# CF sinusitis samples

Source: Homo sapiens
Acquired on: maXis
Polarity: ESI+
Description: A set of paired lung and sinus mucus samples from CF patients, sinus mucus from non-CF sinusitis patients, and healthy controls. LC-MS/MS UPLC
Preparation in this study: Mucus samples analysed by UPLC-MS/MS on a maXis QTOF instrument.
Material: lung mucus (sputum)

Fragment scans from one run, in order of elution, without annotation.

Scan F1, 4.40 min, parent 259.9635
115.0547	29
124.9774	14
144.0019	10
153.0727	15
176.9740	9
190.0765	10
191.0867	11
198.9217	12
200.9297	19
202.0772	19
203.0897	10
205.1026	14
215.0857	82
216.0948	100
217.0956	10
218.9386	26
222.9329	10
228.0982	16
229.1019	17
234.9449	12
236.9500	37
254.9622	17

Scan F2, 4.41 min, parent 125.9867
120.9432	100

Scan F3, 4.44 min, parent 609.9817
129.1001	35
136.0752	41
157.1323	38
201.1241	100
217.0838	62
243.1439	33
276.1487	36
288.1628	42
343.1634	33
372.1635	36
408.7211	36
417.7258	50
418.7125	35
428.8688	33
452.3063	34
462.2093	36
467.8228	47
478.2196	35
524.2889	36
549.3347	38
558.2896	36
559.2916	37

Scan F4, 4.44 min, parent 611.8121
120.0815	100
121.0811	40
136.0766	35
138.0908	37
183.1105	43
201.1239	52
217.0839	63
229.1161	47
233.1597	35
287.1603	42
322.1937	36
353.7081	36
417.7194	37
429.8297	39
437.6884	36
445.2277	40
471.6660	38
496.2256	36
525.3832	41
559.8001	35
599.0049	39
609.3391	51

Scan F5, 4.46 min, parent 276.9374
116.9323	38
128.0192	25
134.9421	58
152.9503	35
162.9398	34
170.9563	49
180.9463	27
187.9165	23
193.9470	24
194.9183	43
195.9088	24
205.1063	40
215.0848	100
216.0983	77
216.9708	24
217.1012	40
218.0744	24
219.1102	22
230.9338	41
234.9593	23
238.9187	23
250.9704	38

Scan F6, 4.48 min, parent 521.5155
143.0791	33
149.0269	35
213.1620	31
300.1913	35
320.9482	36
330.3829	31
371.2388	32
376.3640	36
396.8397	34
405.8623	34
411.2165	32
416.8535	49
424.0602	35
429.8462	46
438.3507	38
452.8441	37
460.9992	32
462.2093	40
464.2696	37
480.4898	32
499.0181	35
507.5016	100

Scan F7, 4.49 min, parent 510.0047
185.1332	43
258.9113	36
313.0289	38
327.6718	47
367.2805	34
370.8839	52
382.9213	39
383.2017	45
388.8911	100
390.9018	37
395.8967	38
399.2618	37
403.9001	36
412.2987	47
416.8941	35
439.3346	35
441.8996	39
449.3568	44
451.4898	36
454.8155	35
465.7975	35
496.3719	38

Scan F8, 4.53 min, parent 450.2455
141.1053	68
168.9677	50
206.0882	53
229.0963	50
257.1306	53
266.1602	59
267.1091	56
284.9119	51
288.0209	52
290.8481	52
336.8825	63
345.0518	57
366.8649	51
370.8877	100
371.3653	60
374.2088	47
378.2660	62
384.8749	54
388.8402	50
396.8794	52
436.2115	63
445.7528	62

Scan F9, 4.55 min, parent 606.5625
127.0510	54
157.1315	61
173.0573	96
201.1230	100
240.1430	80
277.1152	60
286.1406	56
311.1725	85
349.6958	73
371.2234	59
391.1984	67
448.2269	57
475.1562	54
476.9539	54
479.7571	55
486.7528	69
487.7852	54
499.2226	55
500.7089	71
505.2929	61
508.8647	57
548.7751	62

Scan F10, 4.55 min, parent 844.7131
136.0776	29
157.1298	28
232.1306	28
416.6991	31
417.7155	41
418.2158	31
499.2421	67
499.7519	28
500.2948	32
576.7749	37
608.3003	29
639.7781	37
652.3537	31
660.1541	27
695.4676	29
727.6851	36
761.1317	35
763.8850	32
769.8427	33
786.8550	36
834.4363	100
836.4411	30

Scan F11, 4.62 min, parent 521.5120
120.0780	59
223.0963	51
237.1270	49
326.1928	65
358.2365	80
359.2542	53
385.3826	54
397.4783	51
400.7385	52
401.2407	62
418.3745	53
423.4457	51
423.8635	65
441.0466	61
442.4961	100
442.8372	55
445.7948	62
451.4879	54
463.6995	60
466.3303	55
470.2883	52
489.8576	51

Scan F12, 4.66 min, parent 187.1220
97.9592	100
97.9931	50
98.9565	68
103.0041	60
116.9293	45
116.9728	33
118.9662	60
120.9235	38
121.9631	60
126.9652	43
133.9800	57
134.9793	64
138.9552	42
139.0514	49
140.9599	52
142.9506	32
144.0831	37
146.9978	34
151.9541	32
156.9752	53
174.9696	43
178.9174	45

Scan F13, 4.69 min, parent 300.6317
176.0776	34
176.8999	37
197.1112	28
198.9175	31
211.1039	34
212.1110	27
212.9389	30
222.1402	31
224.1380	38
240.0012	32
244.1342	100
248.2287	27
249.1231	30
253.1396	65
254.9746	28
258.3096	35
258.9337	31
265.7480	29
265.9362	30
266.9544	29
276.8969	33
280.9095	29

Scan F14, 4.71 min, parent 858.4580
120.0829	47
166.0828	42
242.1488	38
253.1188	83
382.1646	85
420.7716	49
434.7621	42
483.7979	56
484.2751	48
533.8289	74
565.3182	53
565.9288	40
614.8637	100
657.2784	40
672.8350	42
673.2114	38
676.2890	44
732.2449	43
755.9191	39
788.0892	38
840.6856	38
852.6497	40

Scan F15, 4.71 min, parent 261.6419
112.0327	25
130.0697	21
143.9972	26
154.9594	28
154.9867	26
162.0081	22
182.9247	21
183.0162	24
183.9922	25
185.9057	28
197.9055	25
200.9273	100
203.1077	23
216.0922	21
218.9362	73
219.9457	22
220.9257	21
220.9476	21
236.9503	98
237.9454	29
238.9399	26
242.9378	28

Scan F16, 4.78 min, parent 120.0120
103.0567	74
106.0685	44
107.0711	100
116.9295	97

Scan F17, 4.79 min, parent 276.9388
101.9504	38
134.9459	100
152.9547	38
158.9289	39
167.0793	44
180.9525	64
183.9139	42
199.9265	40
206.9405	40
212.9110	38
213.9298	41
216.9477	39
221.9326	43
222.9240	43
224.8984	38
232.8681	47
232.9349	38
234.9553	56
238.9263	42
255.9671	39
260.9809	39
269.9236	38

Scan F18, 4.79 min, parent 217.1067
97.9868	42
101.9484	60
116.9689	68
122.9475	34
134.9423	39
140.0034	46
140.9588	100
143.9207	45
156.9752	23
168.9134	53
174.9623	47
174.9860	43
176.9317	47
179.9678	53
182.0509	39
182.9409	68
192.0669	17
197.0190	59
198.9540	45
199.9995	50
200.9465	55
204.8757	30

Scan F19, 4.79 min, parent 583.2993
110.0697	47
120.0802	64
135.0002	30
187.1098	34
244.9939	36
279.1898	29
294.1839	30
312.9233	40
327.7078	37
344.2316	33
373.1778	46
420.2655	40
430.9362	30
456.7785	40
457.3657	28
464.1324	38
474.4927	36
476.3283	32
489.2764	38
493.7946	32
495.2596	33
583.3066	100

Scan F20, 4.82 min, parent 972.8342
135.0094	28
253.1216	27
263.0975	26
275.0980	26
281.1752	24
346.1469	24
346.2284	27
381.8705	27
382.1629	100
441.3894	27
477.2713	24
549.2834	26
606.3188	26
625.2332	29
754.3626	31
778.4089	26
803.8839	26
840.2299	25
895.6360	24
899.2371	29
909.1292	33
928.9789	28

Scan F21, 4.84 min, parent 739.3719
107.9688	29
133.0670	28
199.1843	27
215.0928	35
217.0844	32
245.0792	100
266.1277	33
298.1432	31
342.1632	42
369.7103	32
459.3156	33
519.3109	31
570.3214	34
584.2505	30
606.8433	30
609.2283	33
609.4494	35
633.2257	32
639.3553	31
665.7036	30
690.7572	28
739.3817	36

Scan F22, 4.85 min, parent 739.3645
129.0684	24
140.1424	26
187.0009	25
212.1201	28
217.0795	43
218.0862	42
245.0798	100
246.0843	32
248.0907	25
254.1173	22
255.1018	29
263.1460	23
290.1968	27
299.1130	23
302.1393	22
344.1454	43
385.1638	25
458.2090	23
483.2683	26
600.7402	24
663.8204	23
665.3340	30

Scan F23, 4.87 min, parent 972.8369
136.0706	32
146.1088	33
253.1196	100
254.1237	36
277.1219	44
382.1669	51
529.2275	33
531.7523	34
555.2747	36
587.2513	35
588.2548	44
591.8467	41
594.3428	35
655.3658	53
673.8131	33
704.8961	87
705.3922	36
786.4380	34
786.9313	42
862.5576	37
909.4953	33
940.9671	38

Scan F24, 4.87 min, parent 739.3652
181.0694	25
201.0848	22
217.0789	41
245.0782	100
253.1179	37
281.1185	23
299.1474	34
311.2146	25
344.1463	55
345.1555	21
437.0766	23
453.3439	23
468.3222	24
493.2331	23
568.3981	28
587.2609	25
593.8384	29
610.7324	27
613.7314	21
644.0743	27
695.6617	31
737.4132	24

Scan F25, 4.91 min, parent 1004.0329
86.9083	28
136.0799	24
218.1214	30
316.1883	28
326.1353	28
327.1928	27
332.2159	24
347.1696	23
401.2008	23
410.1799	27
459.2191	29
486.2699	31
557.2743	30
571.2914	26
595.2117	32
798.2735	39
890.2004	31
891.5905	31
943.9962	100
959.5867	29
975.1420	27
981.0114	23

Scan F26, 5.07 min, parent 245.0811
105.9702	16
120.9235	17
134.9386	21
135.9708	18
155.9172	25
156.9428	20
159.0688	100
160.0746	47
165.9314	20
172.0773	49
173.0825	15
176.0380	17
187.0962	15
191.9428	20
192.9561	23
194.9044	16
198.9157	18
199.9350	18
208.8689	18
212.9209	15
221.9223	16
236.9156	19

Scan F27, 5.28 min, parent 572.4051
111.0700	43
129.1036	100
130.1060	45
158.9638	60
186.1310	57
245.1933	41
257.1019	41
298.7104	56
326.9012	56
341.1846	46
345.0518	43
374.8521	45
394.8559	57
397.8553	45
411.6888	40
444.8120	55
446.2403	69
446.8585	51
465.2393	56
506.7820	41
512.8141	42
554.2950	49

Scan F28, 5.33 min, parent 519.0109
294.9285	38
295.1131	31
338.8873	36
351.1637	49
395.4850	32
404.9327	34
409.3299	36
430.3043	41
442.4887	42
445.0052	34
451.4977	37
451.8366	38
457.8003	32
460.5079	100
462.3248	36
463.0098	30
468.8134	34
469.2314	40
480.5176	44
492.8177	30
494.7548	36
499.0181	42

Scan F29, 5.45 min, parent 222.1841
97.9927	25
101.9489	63
115.9787	30
116.9307	73
117.9330	27
120.9537	25
122.9484	29
134.9415	100
140.9614	26
144.9276	28
150.9548	27
154.9545	30
156.9752	26
158.9751	50
163.9403	25
176.9812	64
178.9307	30
178.9786	31
192.9395	28
192.9616	29
194.9058	28
200.9578	30

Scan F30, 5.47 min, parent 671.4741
129.1015	49
129.1227	27
130.1060	29
158.1293	34
160.0899	27
165.0609	30
186.1234	100
197.1626	28
210.1104	37
221.1358	34
233.1688	27
279.1864	27
328.1114	31
347.2475	30
435.3366	27
437.3679	35
453.3438	37
525.7847	28
546.7676	27
566.4208	46
629.2705	27
671.4781	38
